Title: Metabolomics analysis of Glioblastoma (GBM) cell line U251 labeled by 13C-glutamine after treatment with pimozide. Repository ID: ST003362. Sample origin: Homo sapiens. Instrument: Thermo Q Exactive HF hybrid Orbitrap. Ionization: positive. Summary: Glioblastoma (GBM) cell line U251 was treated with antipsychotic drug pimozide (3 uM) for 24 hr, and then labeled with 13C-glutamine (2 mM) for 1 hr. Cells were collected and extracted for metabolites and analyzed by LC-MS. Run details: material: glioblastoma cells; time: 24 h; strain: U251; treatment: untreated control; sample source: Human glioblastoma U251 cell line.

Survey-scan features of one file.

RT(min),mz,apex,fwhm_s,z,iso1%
6.84,492.850,5.1e5,1,-,-
6.84,192.909,5.0e5,1,-,-
6.84,192.014,4.9e5,4,-,-
6.84,602.883,4.7e5,1,-,-
6.84,532.938,4.0e5,1,-,-
6.84,656.852,3.8e5,1,-,-
6.84,670.869,3.8e5,0,-,-
6.84,560.835,3.3e5,1,-,-
6.84,372.889,3.0e5,1,-,-
6.84,738.854,2.8e5,1,-,-
6.84,642.836,2.7e5,1,-,-
6.84,454.892,2.6e5,1,-,-
6.84,508.863,2.6e5,1,-,-
6.84,724.840,2.3e5,0,-,-
6.84,163.097,2.1e5,1,-,-
6.84,452.932,1.8e5,1,-,-
6.84,476.876,1.0e6,1,-,-
6.84,586.909,9.5e5,1,1,8
6.84,558.877,9.5e5,1,-,-
6.84,450.936,9.1e5,1,-,-
6.84,640.878,7.1e5,1,-,-
6.84,654.895,6.4e5,1,-,-
6.84,394.873,6.0e5,1,-,-
6.84,108.948,5.5e5,1,-,-
6.84,382.948,4.4e5,1,-,-
6.84,626.864,4.2e5,1,-,-
6.84,722.880,4.1e5,1,-,-
6.84,176.936,3.2e5,1,-,-
6.84,478.874,2.7e5,1,-,-
6.84,736.898,2.7e5,1,-,-
6.84,446.886,2.7e5,1,-,-
6.84,694.848,2.6e5,1,-,-
6.84,790.867,2.4e5,1,-,-
6.84,140.081,2.4e5,1,-,-
6.85,366.974,1.1e6,1,-,-
6.85,584.952,8.7e5,1,-,-
6.85,516.965,8.6e5,1,-,-
6.85,378.899,7.9e5,1,-,-
6.85,652.937,6.7e5,1,-,-
6.85,610.889,6.5e5,1,-,-
6.85,127.123,6.4e5,1,-,-
6.85,528.889,6.1e5,1,-,-
6.85,708.865,5.2e5,1,-,-
6.85,600.925,4.0e5,1,-,-
6.85,668.911,3.9e5,1,-,-
6.85,544.863,3.7e5,1,-,-
6.85,419.991,3.7e5,1,-,-
6.85,596.876,2.7e5,1,-,-
6.85,776.853,2.3e5,1,-,-
6.85,180.030,2.2e5,1,-,-
6.85,139.097,2.1e5,1,-,-
6.85,520.922,2.0e5,1,-,-
6.85,788.909,1.6e5,1,-,-
6.85,624.906,1.2e6,1,-,-
6.85,638.922,1.0e6,1,1,10
6.85,690.933,7.8e5,1,-,-
6.85,706.907,7.6e5,1,-,-
6.85,692.892,6.5e5,1,-,-
6.85,676.917,6.2e5,1,-,-
6.85,473.963,5.8e5,1,-,-
6.85,720.922,4.5e5,1,-,-
6.85,448.977,3.7e5,1,-,-
6.85,772.933,3.0e5,1,-,-
6.85,718.964,2.9e5,1,-,-
6.85,666.953,2.7e5,1,-,-
6.85,598.966,2.6e5,1,-,-
6.85,515.006,2.5e5,1,-,-
6.85,126.884,2.0e5,1,-,-
6.85,636.963,9.5e5,1,-,-
6.85,91.980,6.0e5,2,-,-
6.85,704.949,5.5e5,1,-,-
6.85,650.978,4.2e5,1,-,-
6.85,774.893,4.1e5,1,-,-
6.85,270.001,3.9e5,1,-,-
6.85,487.978,3.8e5,1,-,-
6.85,541.951,3.6e5,1,-,-
6.85,662.903,2.9e5,1,-,-
6.85,377.944,2.9e5,1,-,-
6.85,582.992,2.8e5,1,-,-
6.85,760.877,2.5e5,1,-,-
6.86,181.025,6.9e5,2,-,-
6.86,758.918,3.2e5,1,-,-
6.86,183.023,3.2e5,1,-,-
6.87,129.138,1.1e6,9,-,-
6.87,147.168,5.4e5,5,-,-
6.87,160.598,2.0e5,1,-,-
6.88,204.226,8.8e5,9,-,-
6.88,133.073,9.0e5,2,-,-
6.88,218.138,7.1e5,5,-,-
6.88,228.099,7.3e5,4,-,-
6.88,112.112,4.2e5,6,-,-
6.88,114.066,3.6e5,3,-,-
6.88,312.015,1.9e5,2,-,-
6.88,326.030,2.9e5,2,-,-
6.88,180.105,1.7e5,2,-,-
6.89,258.043,3.0e5,3,-,-
6.89,345.129,2.3e5,3,-,-
6.89,250.081,6.5e5,6,-,-
6.89,244.027,4.2e5,4,-,-
6.89,287.088,2.4e5,3,-,-
6.89,361.125,1.9e5,2,-,-
6.89,155.062,3.5e5,3,-,-
6.89,114.091,1.8e5,3,-,-
6.90,387.962,4.9e5,3,-,-
6.90,185.959,4.8e5,3,-,-
6.90,483.981,1.9e5,2,-,-
6.90,72.081,1.5e5,6,-,-
6.90,319.975,1.1e6,3,-,-
6.90,237.973,8.0e5,3,-,-
6.90,305.959,7.2e5,3,-,-
6.90,188.035,6.2e5,4,-,-
6.90,166.053,5.0e5,3,-,-
6.90,455.950,2.3e5,2,-,-
6.90,135.022,2.6e5,2,-,-
6.90,171.981,2.4e5,2,-,-
6.91,551.968,1.9e5,2,-,-
6.91,373.947,1.8e5,1,-,-
6.91,251.988,1.1e6,3,-,-
6.91,366.011,4.3e5,3,-,-
6.91,333.991,3.8e5,2,-,-
6.91,318.067,1.6e5,2,-,-
6.91,216.022,4.7e5,3,-,-
6.91,433.999,4.7e5,3,-,-
6.91,401.978,4.3e5,3,-,-
6.91,537.953,2.3e5,2,-,-
6.91,285.967,1.6e5,2,-,-
6.91,298.024,6.3e5,3,-,-
6.91,210.017,5.1e5,3,-,-
6.91,351.997,3.8e5,3,-,-
6.91,202.006,3.5e5,2,-,-
6.91,469.965,3.0e5,2,-,-
6.91,448.014,2.8e5,2,-,-
6.91,311.025,1.8e5,1,-,-
6.92,149.992,3.1e5,3,-,-
6.92,516.002,2.7e5,3,-,-
6.92,343.045,2.4e5,1,-,-
6.92,275.058,2.1e5,1,-,-
6.92,262.006,1.7e5,2,-,-
6.92,102.055,8.2e5,3,-,-
6.92,180.003,1.0e6,3,-,-
6.92,305.069,2.8e5,2,-,-
6.93,301.007,2.4e5,2,-,-
6.93,391.121,2.4e5,2,-,-
6.93,329.993,2.9e5,2,-,-
6.93,613.997,2.5e5,3,-,-
6.93,373.056,2.4e5,2,-,-
6.93,583.991,1.8e5,1,-,-
6.93,387.071,1.8e5,2,-,-
6.93,681.983,1.7e5,3,-,-
6.93,464.009,8.9e5,3,1,11
6.93,74.060,7.9e5,3,-,-
6.93,142.047,3.0e5,2,-,-
6.93,213.067,1.8e5,1,-,-
6.93,396.022,1.2e6,3,1,8
6.93,421.131,8.2e5,2,-,-
6.93,478.025,6.2e5,3,-,-
6.93,531.997,6.0e5,3,-,-
6.93,546.014,5.1e5,3,-,-
6.93,449.994,5.0e5,3,-,-
6.93,410.038,3.5e5,3,-,-
6.93,302.073,3.4e5,4,-,-
6.93,517.980,3.3e5,3,-,-
6.93,315.977,2.3e5,2,-,-
6.93,489.119,1.9e5,2,-,-
6.93,599.983,2.4e5,2,-,-
6.93,317.157,2.3e5,1,-,-
6.93,560.026,2.2e5,2,-,-
6.93,628.013,1.8e5,3,-,-
6.94,367.990,4.2e5,3,-,-
6.94,105.110,5.4e5,3,-,-
6.94,484.053,3.6e5,2,-,-
6.95,364.052,5.9e5,4,-,-
6.95,444.097,5.8e5,3,-,-
6.95,221.018,5.0e5,4,-,-
6.95,298.064,4.1e5,3,-,-
6.95,350.083,2.7e5,1,-,-
6.95,82.026,2.4e5,1,-,-
6.95,64.857,2.2e5,4,-,-
6.95,580.071,2.1e5,2,-,-
6.95,378.068,4.1e5,3,-,-
6.95,297.068,4.7e5,4,-,-
6.95,174.984,3.7e5,10,-,-
6.95,615.940,3.1e5,1,-,-
6.95,86.060,2.2e5,2,-,-
6.95,642.925,1.8e5,4,-,-
6.96,473.963,8.7e5,10,-,-
6.96,676.918,9.9e5,9,-,-
6.96,363.097,8.7e5,4,-,-
6.96,772.936,6.9e5,8,-,-
6.96,512.085,5.4e5,3,-,-
6.96,430.912,4.4e5,10,-,-
6.96,580.902,3.9e5,5,-,-
6.96,854.937,2.7e5,3,-,-
6.96,731.936,2.2e5,4,-,-
6.96,327.140,1.8e5,1,-,-
6.96,498.069,6.9e5,3,-,-
6.96,148.034,5.0e5,3,-,-
6.96,629.955,2.1e5,3,-,-
6.96,362.925,1.1e6,11,-,-
6.96,537.194,5.0e5,1,-,-
